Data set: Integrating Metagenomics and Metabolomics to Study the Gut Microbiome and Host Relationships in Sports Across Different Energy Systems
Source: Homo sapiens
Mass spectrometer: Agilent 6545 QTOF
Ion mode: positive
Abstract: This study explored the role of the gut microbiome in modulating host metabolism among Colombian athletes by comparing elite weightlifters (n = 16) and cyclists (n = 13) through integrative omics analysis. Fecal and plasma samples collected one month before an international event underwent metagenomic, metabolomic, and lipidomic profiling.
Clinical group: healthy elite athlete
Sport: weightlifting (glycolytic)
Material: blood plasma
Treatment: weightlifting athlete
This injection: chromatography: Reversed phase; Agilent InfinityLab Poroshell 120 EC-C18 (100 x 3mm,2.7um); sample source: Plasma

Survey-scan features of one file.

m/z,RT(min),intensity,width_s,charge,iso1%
748.534,14.35,1.3e3,26,-,-
482.406,14.37,8.5e3,9,1,29
116.972,14.37,4.9e3,29,-,-
475.339,14.37,3.8e3,6,1,34
562.423,14.37,3.1e3,6,1,45
239.149,14.37,3.0e3,11,-,-
728.587,14.37,2.9e3,20,-,-
435.347,14.37,2.8e3,13,-,-
885.501,14.37,2.0e3,49,-,-
588.517,14.37,1.7e3,9,-,-
865.525,14.37,1.5e3,37,-,-
555.367,14.38,2.6e3,4,-,-
820.583,14.38,2.6e3,36,-,-
223.170,14.38,2.4e3,8,-,-
798.597,14.38,2.2e3,28,-,-
580.502,14.38,2.1e3,14,-,-
829.551,14.38,1.5e3,12,-,-
715.577,14.38,1.4e3,13,-,-
337.201,14.40,6.0e3,4,-,-
438.380,14.40,5.1e3,10,-,-
147.080,14.40,3.2e3,4,-,-
461.325,14.40,3.1e3,8,-,-
781.617,14.40,3.1e3,24,-,-
776.521,14.40,1.7e3,22,-,-
421.352,14.40,1.6e3,6,-,-
598.513,14.40,1.5e3,12,-,-
848.651,14.40,1.3e3,14,-,-
277.217,14.42,2.0e3,8,-,-
74.938,14.42,1.9e3,8,-,-
753.566,14.42,1.8e3,13,-,-
394.352,14.42,1.7e3,6,-,-
836.667,14.42,1.7e3,16,-,-
512.417,14.42,1.5e3,18,-,-
707.542,14.42,1.5e3,19,-,-
804.670,14.42,1.3e3,16,-,-
823.639,14.42,1.3e3,21,-,-
467.374,14.43,8.7e3,5,1,29
449.363,14.43,4.6e3,6,-,-
431.353,14.43,3.7e3,6,-,-
195.123,14.43,2.6e3,10,-,-
569.431,14.43,1.7e3,17,-,-
177.113,14.43,1.6e3,18,-,-
377.327,14.43,1.4e3,18,-,-
748.611,14.43,1.3e3,8,-,-
420.216,14.45,8.5e3,4,1,28
77.941,14.45,5.3e3,60,-,-
296.128,14.45,3.6e3,4,-,-
597.510,14.45,2.7e3,18,-,-
450.366,14.45,2.5e3,8,-,-
594.487,14.45,1.8e3,57,-,-
911.514,14.45,1.3e3,11,-,-
904.478,14.47,6.4e3,57,1,77
121.029,14.47,3.3e3,7,-,-
513.355,14.47,2.0e3,39,-,-
515.372,14.47,1.8e3,19,-,-
561.414,14.47,1.4e3,18,-,-
395.222,14.48,5.4e3,4,-,-
579.499,14.48,4.0e3,20,-,-
587.513,14.48,2.6e3,16,-,-
617.474,14.48,2.3e3,32,-,-
587.423,14.48,2.0e3,6,2,94
400.416,14.48,1.6e3,4,-,-
636.466,14.48,1.5e3,17,-,-
821.586,14.48,1.3e3,22,-,-
55.055,14.48,1.3e3,12,-,-
281.248,14.50,7.8e3,8,-,-
547.520,14.50,4.7e3,16,1,47
568.429,14.50,3.1e3,21,-,-
812.553,14.50,1.8e3,12,-,-
121.040,14.50,1.8e3,24,-,-
890.525,14.50,1.7e3,38,-,-
832.634,14.50,1.6e3,21,-,-
378.334,14.52,3.8e3,5,-,-
883.496,14.52,2.9e3,57,-,-
568.476,14.52,1.7e3,15,-,-
102.091,14.52,1.7e3,11,-,-
256.298,14.52,1.7e3,7,-,-
822.598,14.52,1.5e3,16,-,-
565.411,14.53,3.0e3,11,2,52
412.296,14.53,3.0e3,8,-,-
920.455,14.53,2.5e3,56,-,-
413.303,14.53,2.2e3,7,-,-
931.496,14.53,2.1e3,58,-,-
71.086,14.53,1.7e3,15,-,-
448.350,14.53,1.6e3,6,-,-
299.259,14.53,1.5e3,9,-,-
336.327,14.55,6.2e3,11,-,-
533.382,14.55,4.4e3,5,1,37
493.350,14.55,3.0e3,5,-,-
889.528,14.55,2.4e3,60,-,-
383.205,14.55,1.5e3,57,-,-
321.316,14.55,1.4e3,27,-,-
916.516,14.55,1.4e3,29,-,-
589.445,14.55,1.3e3,11,-,-
787.534,14.55,1.2e3,8,-,-
453.357,14.57,2.0e3,9,-,-
505.349,14.57,2.0e3,5,-,-
896.454,14.57,1.9e3,54,-,-
533.457,14.57,1.8e3,25,-,-
774.623,14.57,1.7e3,10,-,-
485.352,14.57,1.4e3,7,-,-
552.403,14.58,3.3e3,7,-,-
921.455,14.58,1.9e3,39,-,-
774.637,14.58,1.7e3,13,-,-
948.469,14.58,1.5e3,22,-,-
74.938,14.58,1.5e3,6,-,-
114.091,14.58,1.5e3,20,-,-
507.272,14.60,5.7e3,4,-,-
507.366,14.60,4.5e3,8,1,39
543.398,14.60,3.6e3,12,2,75
87.936,14.60,2.3e3,62,-,-
433.369,14.60,2.1e3,6,-,-
391.358,14.60,1.8e3,11,-,-
536.166,14.60,1.7e3,134,-,-
543.428,14.60,1.6e3,8,-,-
800.548,14.60,1.5e3,15,-,-
611.364,14.60,1.4e3,20,-,-
881.515,14.60,1.3e3,8,-,-
878.492,14.60,1.3e3,9,-,-
777.471,14.60,1.3e3,20,-,-
848.556,14.60,1.3e3,9,-,-
878.464,14.60,1.3e3,18,-,-
390.314,14.62,3.5e3,6,-,-
355.070,14.62,3.5e3,4,-,-
684.563,14.62,2.7e3,16,1,52
577.409,14.62,2.1e3,12,-,-
478.354,14.62,1.8e3,7,-,-
393.321,14.62,1.7e3,26,-,-
707.541,14.62,1.4e3,9,-,-
864.504,14.62,1.3e3,10,-,-
591.460,14.62,1.2e3,19,-,-
521.384,14.63,3.1e3,8,-,-
733.611,14.63,2.9e3,10,-,-
551.468,14.63,2.1e3,19,-,-
807.632,14.63,2.1e3,20,-,-
184.088,14.63,2.1e3,9,-,-
858.495,14.63,1.9e3,84,-,-
392.313,14.63,1.7e3,7,-,-
766.635,14.63,1.7e3,7,-,-
741.560,14.63,1.6e3,33,-,-
719.538,14.63,1.6e3,48,-,-
854.464,14.63,1.6e3,32,-,-
236.238,14.63,1.5e3,8,-,-
865.490,14.63,1.3e3,11,-,-
794.509,14.63,1.3e3,8,-,-
519.405,14.65,4.1e3,7,1,32
537.416,14.65,3.3e3,5,-,-
559.398,14.65,2.8e3,10,-,-
678.553,14.65,2.5e3,42,-,-
353.248,14.65,2.0e3,7,-,-
389.342,14.65,1.7e3,7,-,-
633.470,14.65,1.6e3,6,-,-
924.489,14.65,1.5e3,14,1,73
93.956,14.65,1.4e3,20,-,-
161.096,14.66,5.8e3,5,-,-
475.378,14.66,2.1e3,35,-,-
129.018,14.66,1.5e3,6,-,-
568.482,14.66,1.5e3,9,-,-
865.512,14.66,1.5e3,13,-,-
898.466,14.66,1.3e3,13,-,-
531.366,14.68,5.3e3,5,-,-
135.044,14.68,5.0e3,50,-,-
57.935,14.68,3.9e3,75,-,-
509.383,14.68,2.1e3,6,-,-
920.462,14.68,2.0e3,11,-,-
121.072,14.68,1.6e3,43,-,-
491.374,14.70,5.6e3,7,1,48
797.454,14.70,3.9e3,29,1,61
484.436,14.70,3.4e3,4,-,-
479.334,14.70,2.3e3,16,-,-
788.350,14.70,2.2e3,17,1,66
499.373,14.70,2.1e3,10,2,61
431.353,14.70,1.4e3,9,-,-
520.337,14.70,1.4e3,15,-,-
779.605,14.71,1.6e3,25,-,-
490.360,14.71,1.5e3,7,-,-
349.294,14.71,1.5e3,8,-,-
118.967,14.71,1.5e3,9,-,-
702.558,14.71,1.5e3,20,-,-
441.319,14.71,1.4e3,5,-,-
329.248,14.73,6.8e3,4,-,-
821.530,14.73,4.1e3,79,-,-
852.554,14.73,2.8e3,28,1,52
477.357,14.73,2.5e3,26,-,-
822.600,14.73,2.1e3,13,-,-
713.500,14.73,2.1e3,25,1,56
932.501,14.73,2.0e3,55,-,-
789.561,14.73,1.9e3,7,-,-
821.590,14.73,1.8e3,14,-,-
791.616,14.73,1.8e3,9,-,-
922.463,14.73,1.8e3,20,-,-
720.586,14.73,1.8e3,34,-,-
823.644,14.73,1.7e3,7,-,-
727.571,14.73,1.6e3,6,-,-
163.075,14.73,1.6e3,10,-,-
177.112,14.73,1.5e3,10,-,-
856.717,14.73,1.3e3,16,-,-
510.452,14.75,5.5e3,4,-,-
429.374,14.75,5.1e3,27,-,-
805.611,14.75,4.4e3,14,-,-
